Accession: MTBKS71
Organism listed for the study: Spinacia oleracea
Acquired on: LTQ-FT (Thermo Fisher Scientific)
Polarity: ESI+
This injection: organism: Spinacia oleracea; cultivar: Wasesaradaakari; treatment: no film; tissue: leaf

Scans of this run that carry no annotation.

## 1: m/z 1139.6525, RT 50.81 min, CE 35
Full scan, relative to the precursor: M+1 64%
strong (>30%): 1081.552 1121.496
medium (5-30%): 1010.509 1053.482 1082.519
weak (<5%): 1122.567

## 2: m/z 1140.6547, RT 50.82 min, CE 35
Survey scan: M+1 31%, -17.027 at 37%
strong (>30%): 1081.583 1082.490 1121.562 1122.556
weak (<5%): 1010.575 1011.531 1053.578 1054.570 1083.536 1112.520

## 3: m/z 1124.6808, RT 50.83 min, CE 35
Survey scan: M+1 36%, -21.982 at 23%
strong (>30%): 1066.564
medium (5-30%): 995.516 1038.593 1065.701 1067.562 1105.825 1106.639
weak (<5%): 864.456 994.553 1096.627

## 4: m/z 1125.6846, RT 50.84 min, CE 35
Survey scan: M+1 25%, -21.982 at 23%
strong (>30%): 1066.537 1067.577
medium (5-30%): 996.660 1039.650 1106.734 1107.650
weak (<5%): 995.567 1038.829 1068.592 1097.624

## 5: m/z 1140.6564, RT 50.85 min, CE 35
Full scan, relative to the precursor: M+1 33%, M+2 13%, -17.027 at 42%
strong (>30%): 1081.551 1082.494 1122.541
medium (5-30%): 1054.497 1121.578
weak (<5%): 1010.478 1011.538 1053.487 1083.547 1112.520

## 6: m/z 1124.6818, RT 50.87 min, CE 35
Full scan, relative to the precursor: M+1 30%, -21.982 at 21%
strong (>30%): 1066.572
medium (5-30%): 995.566 1038.599 1065.586 1067.635 1105.764 1106.622
weak (<5%): 864.525 994.460 1096.517

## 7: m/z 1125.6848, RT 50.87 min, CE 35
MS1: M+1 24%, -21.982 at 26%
strong (>30%): 1066.508 1067.538
medium (5-30%): 995.526 996.551 1039.556 1106.609 1107.590
weak (<5%): 1038.558 1068.604 1097.616

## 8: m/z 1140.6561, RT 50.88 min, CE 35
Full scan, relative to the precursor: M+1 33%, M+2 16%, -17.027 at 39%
strong (>30%): 1081.518 1082.524 1121.566 1122.503
weak (<5%): 1010.436 1011.555 1053.556 1054.621 1083.601 1112.487

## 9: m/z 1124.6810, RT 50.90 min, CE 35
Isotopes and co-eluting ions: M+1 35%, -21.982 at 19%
strong (>30%): 1065.613 1066.552 1106.591
medium (5-30%): 994.554 995.560 1038.573 1067.678 1105.521
weak (<5%): 864.534 1037.573

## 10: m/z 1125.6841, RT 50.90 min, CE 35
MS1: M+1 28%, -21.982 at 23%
strong (>30%): 1066.746 1067.616 1107.576
medium (5-30%): 996.550 1039.617 1065.886 1068.531 1106.606
weak (<5%): 995.585 1097.703

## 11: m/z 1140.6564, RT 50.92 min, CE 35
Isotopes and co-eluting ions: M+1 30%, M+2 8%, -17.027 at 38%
strong (>30%): 1081.626 1082.522 1122.527
medium (5-30%): 1011.510 1054.597 1083.481 1121.585
weak (<5%): 1010.497 1053.601 1112.555

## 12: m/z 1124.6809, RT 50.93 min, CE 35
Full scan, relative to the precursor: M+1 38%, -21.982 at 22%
strong (>30%): 1065.510 1066.528
medium (5-30%): 994.478 995.532 1037.573 1038.539 1067.530 1105.555 1106.574
weak (<5%): 864.462

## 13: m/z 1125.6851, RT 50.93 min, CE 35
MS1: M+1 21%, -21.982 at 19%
strong (>30%): 1066.582 1067.575
medium (5-30%): 995.522 996.590 1038.610 1039.605 1065.566 1106.570 1107.537
weak (<5%): 1097.619

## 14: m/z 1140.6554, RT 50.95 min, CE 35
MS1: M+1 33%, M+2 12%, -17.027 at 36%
strong (>30%): 1081.600 1082.540 1121.571 1122.555
medium (5-30%): 1054.584
weak (<5%): 1010.532 1011.579 1053.538 1083.518 1112.533

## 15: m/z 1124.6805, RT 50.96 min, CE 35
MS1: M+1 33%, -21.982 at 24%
strong (>30%): 1066.586
medium (5-30%): 995.509 1038.546 1065.742 1067.641 1105.969 1106.668
weak (<5%): 949.562 994.680 1096.571

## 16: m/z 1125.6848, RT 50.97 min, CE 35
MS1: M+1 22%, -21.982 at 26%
strong (>30%): 1066.478 1067.524
medium (5-30%): 996.457 1039.583 1106.758 1107.588
weak (<5%): 995.591 1038.629 1068.588 1097.609

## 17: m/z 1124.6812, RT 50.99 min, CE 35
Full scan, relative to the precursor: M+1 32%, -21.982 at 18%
strong (>30%): 1065.551 1066.540
medium (5-30%): 994.526 995.502 1038.560 1067.536 1105.581 1106.594
weak (<5%): 1037.511 1096.572

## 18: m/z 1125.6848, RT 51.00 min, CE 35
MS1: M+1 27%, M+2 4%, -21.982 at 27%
strong (>30%): 1066.608 1067.552
medium (5-30%): 995.589 996.558 1038.475 1065.671 1106.573 1107.596
weak (<5%): 1039.578 1096.576

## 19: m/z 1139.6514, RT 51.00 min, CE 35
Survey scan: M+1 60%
strong (>30%): 1081.490 1121.530
medium (5-30%): 1082.529
weak (<5%): 1010.440 1053.564 1111.613 1122.488

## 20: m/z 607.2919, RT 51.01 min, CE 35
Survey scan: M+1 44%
strong (>30%): 547.220
medium (5-30%): 395.128 548.239 575.232
weak (<5%): 579.281

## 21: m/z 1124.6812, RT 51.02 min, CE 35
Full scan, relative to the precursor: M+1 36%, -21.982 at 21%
strong (>30%): 1065.726 1066.594
medium (5-30%): 994.557 995.556 1038.547 1067.639 1105.729 1106.622
weak (<5%): 864.523 1096.634

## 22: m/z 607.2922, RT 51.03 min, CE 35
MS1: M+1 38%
strong (>30%): 547.297
medium (5-30%): 548.344 575.199
weak (<5%): 395.253 579.364

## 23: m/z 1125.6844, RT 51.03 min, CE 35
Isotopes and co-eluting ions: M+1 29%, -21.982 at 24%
strong (>30%): 1066.727 1067.618 1107.559
medium (5-30%): 995.710 996.657 1039.692 1068.646 1106.576
weak (<5%): 1065.830 1097.656

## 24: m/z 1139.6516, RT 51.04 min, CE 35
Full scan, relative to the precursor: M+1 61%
strong (>30%): 1081.515 1121.524
medium (5-30%): 1010.425 1082.549
weak (<5%): 1053.570 1111.545 1122.541

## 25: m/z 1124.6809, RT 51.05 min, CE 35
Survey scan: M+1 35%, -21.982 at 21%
strong (>30%): 1065.546 1066.555
medium (5-30%): 995.554 1038.558 1067.624 1105.562 1106.602
weak (<5%): 864.454 994.558 1096.736

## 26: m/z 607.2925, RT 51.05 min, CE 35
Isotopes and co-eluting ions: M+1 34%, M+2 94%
strong (>30%): 547.304
medium (5-30%): 548.279 575.217
weak (<5%): 395.294 579.309

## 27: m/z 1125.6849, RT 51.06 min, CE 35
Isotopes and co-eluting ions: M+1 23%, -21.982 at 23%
strong (>30%): 1066.771 1067.614
medium (5-30%): 996.530 1039.618 1068.604 1106.703 1107.609
weak (<5%): 995.580 1065.836 1097.639

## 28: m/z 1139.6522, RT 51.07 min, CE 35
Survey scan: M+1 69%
strong (>30%): 1081.482 1121.514
medium (5-30%): 1082.549
weak (<5%): 1010.548 1053.540 1111.587 1122.682

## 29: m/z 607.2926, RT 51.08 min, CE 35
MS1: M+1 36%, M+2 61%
strong (>30%): 547.275
medium (5-30%): 548.261 575.267
weak (<5%): 395.181 579.285

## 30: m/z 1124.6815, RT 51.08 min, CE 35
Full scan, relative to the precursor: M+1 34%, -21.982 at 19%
strong (>30%): 1065.737 1066.609
medium (5-30%): 995.541 1038.629 1067.565 1105.659 1106.587
weak (<5%): 864.447 994.496 1096.636
